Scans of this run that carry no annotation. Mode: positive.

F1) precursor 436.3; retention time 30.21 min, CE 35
233.1  5, 260.8  2, 279.0  5, 332.0  3, 390.4  8, 391.1  100, 418.2  4

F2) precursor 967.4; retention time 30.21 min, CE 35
857.8  100

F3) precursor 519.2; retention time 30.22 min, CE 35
184.6  85, 206.3  59, 281.4  90, 473.1  52, 473.7  33, 500.6  100

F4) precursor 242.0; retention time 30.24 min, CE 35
82.7  5, 200.9  100, 223.7  10

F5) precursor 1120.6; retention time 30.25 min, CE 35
778.0  16, 937.7  50, 990.3  100, 1029.9  19

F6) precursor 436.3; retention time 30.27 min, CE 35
221.0  4, 279.1  6, 329.9  3, 347.4  4, 391.1  100, 391.7  4, 394.7  6, 415.3  12

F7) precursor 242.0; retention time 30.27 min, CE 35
201.0  86, 223.6  37, 224.3  23, 242.3  100

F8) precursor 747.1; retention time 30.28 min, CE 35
307.2  58, 628.0  23, 707.9  100

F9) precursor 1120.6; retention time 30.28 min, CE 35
661.4  100

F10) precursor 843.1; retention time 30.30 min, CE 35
562.5  81, 639.7  72, 792.4  100

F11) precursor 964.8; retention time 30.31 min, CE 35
888.7  100, 937.7  24

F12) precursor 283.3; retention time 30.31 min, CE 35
95.1  4, 97.0  8, 121.0  8, 135.2  27, 149.3  5, 151.2  3, 157.1  5, 165.2  6, 177.1  24, 185.0  3, 195.0  3, 213.1  11, 219.3  4, 227.2  8, 237.0  6, 241.3  16, 242.0  3, 247.3  39, 254.5  12, 255.2  12, 265.3  100, 266.2  3, 266.9  5

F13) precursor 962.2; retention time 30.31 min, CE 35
793.9  57, 943.9  100

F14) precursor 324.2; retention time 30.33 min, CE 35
212.1  6, 268.2  100

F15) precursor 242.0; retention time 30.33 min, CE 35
84.3  12, 123.1  11, 127.1  13, 183.9  32, 201.0  100, 213.9  20

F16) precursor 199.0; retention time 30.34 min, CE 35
66.7  19, 69.0  34, 83.0  53, 84.7  29, 90.9  12, 96.9  52, 100.2  52, 101.0  19, 107.0  37, 109.0  10, 111.0  70, 112.1  14, 121.0  64, 123.1  38, 124.9  43, 128.0  15, 135.1  9, 138.9  19, 158.0  100, 180.0  29

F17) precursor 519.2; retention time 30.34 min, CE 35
501.3  100

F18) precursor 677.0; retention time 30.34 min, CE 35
480.8  100

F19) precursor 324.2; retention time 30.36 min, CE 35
212.2  3, 268.2  100

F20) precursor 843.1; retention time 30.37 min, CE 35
806.6  86, 825.4  100

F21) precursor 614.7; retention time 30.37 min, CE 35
164.5  60, 265.3  24, 268.6  85, 573.3  11, 596.4  100

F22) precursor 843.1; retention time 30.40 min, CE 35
298.8  100, 602.0  38

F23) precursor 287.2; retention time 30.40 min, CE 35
202.1  14, 203.3  23, 223.0  38, 269.0  100, 270.3  50

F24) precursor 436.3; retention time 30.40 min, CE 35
126.4  7, 151.1  7, 260.9  6, 284.1  21, 379.7  29, 381.8  21, 391.5  100, 392.2  81, 410.3  13, 418.9  13

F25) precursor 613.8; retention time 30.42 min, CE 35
383.1  31, 527.7  67, 575.1  100

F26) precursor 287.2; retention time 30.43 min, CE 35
198.9  10, 225.1  12, 241.2  12, 246.2  100, 247.1  36, 269.2  83, 270.0  25

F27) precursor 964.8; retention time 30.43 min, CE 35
666.6  100, 921.7  76

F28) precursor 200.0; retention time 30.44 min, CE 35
66.7  6, 114.1  5, 127.9  3, 137.0  2, 158.9  100, 172.4  4, 176.6  10

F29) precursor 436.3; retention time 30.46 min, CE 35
313.4  90, 392.0  100, 419.9  20

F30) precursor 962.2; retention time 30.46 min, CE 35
806.5  100, 860.6  56

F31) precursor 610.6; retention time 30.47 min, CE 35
610.8  100

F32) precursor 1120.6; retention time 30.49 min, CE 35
334.9  48, 339.1  54, 363.2  100, 804.3  45

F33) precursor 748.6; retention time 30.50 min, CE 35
279.2  34, 712.3  100, 730.8  46, 739.6  32

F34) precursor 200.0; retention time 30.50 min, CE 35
156.3  51, 159.0  100, 176.9  10

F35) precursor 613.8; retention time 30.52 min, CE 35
189.5  31, 390.9  38, 579.9  47, 596.2  100

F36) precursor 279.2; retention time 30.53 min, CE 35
147.2  8, 148.9  21, 181.1  41, 204.8  100, 208.2  21

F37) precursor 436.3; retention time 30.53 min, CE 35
208.5  100, 379.0  11, 381.0  19, 391.5  8, 407.2  16

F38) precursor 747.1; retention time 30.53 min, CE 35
637.2  100

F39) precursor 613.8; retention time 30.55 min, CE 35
356.1  47, 375.2  46, 415.4  26, 456.9  29, 530.1  65, 568.5  67, 573.0  100, 596.8  92, 601.1  94

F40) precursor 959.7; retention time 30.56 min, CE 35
912.8  100

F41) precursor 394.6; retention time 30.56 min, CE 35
150.1  90, 254.6  100, 330.8  27, 376.5  82, 377.1  67

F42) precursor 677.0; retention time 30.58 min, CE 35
640.2  100

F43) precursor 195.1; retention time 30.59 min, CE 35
89.0  5, 106.9  5, 107.7  15, 133.0  8, 138.0  100, 153.8  3, 162.9  6

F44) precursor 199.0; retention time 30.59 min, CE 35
74.0  13, 95.0  27, 96.8  30, 108.0  14, 110.9  9, 137.3  15, 141.9  33, 158.1  56, 163.1  13, 180.9  100

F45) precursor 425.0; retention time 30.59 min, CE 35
282.9  11, 401.9  10, 404.6  100

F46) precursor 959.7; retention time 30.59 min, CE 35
544.2  23, 945.0  100

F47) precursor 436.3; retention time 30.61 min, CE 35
391.1  100, 394.7  10, 418.4  13

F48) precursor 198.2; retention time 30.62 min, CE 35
69.1  43, 71.9  22, 72.7  16, 78.8  16, 82.8  49, 85.9  21, 93.0  25, 100.2  22, 107.1  19, 109.0  100, 110.0  22, 111.0  68, 114.1  38, 120.9  36, 128.0  14, 135.0  39, 156.3  33, 157.0  94, 162.9  50, 180.1  37

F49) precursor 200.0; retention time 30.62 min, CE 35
53.2  8, 108.3  11, 114.7  11, 123.1  11, 159.0  100, 176.7  2, 199.9  12

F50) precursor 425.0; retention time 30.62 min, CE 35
365.0  100, 388.5  35

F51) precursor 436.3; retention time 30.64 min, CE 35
278.9  16, 390.9  100, 391.5  18, 427.3  26

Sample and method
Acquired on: LTQ-FT (Thermo Fisher Scientific)
This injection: blank or medium control
Data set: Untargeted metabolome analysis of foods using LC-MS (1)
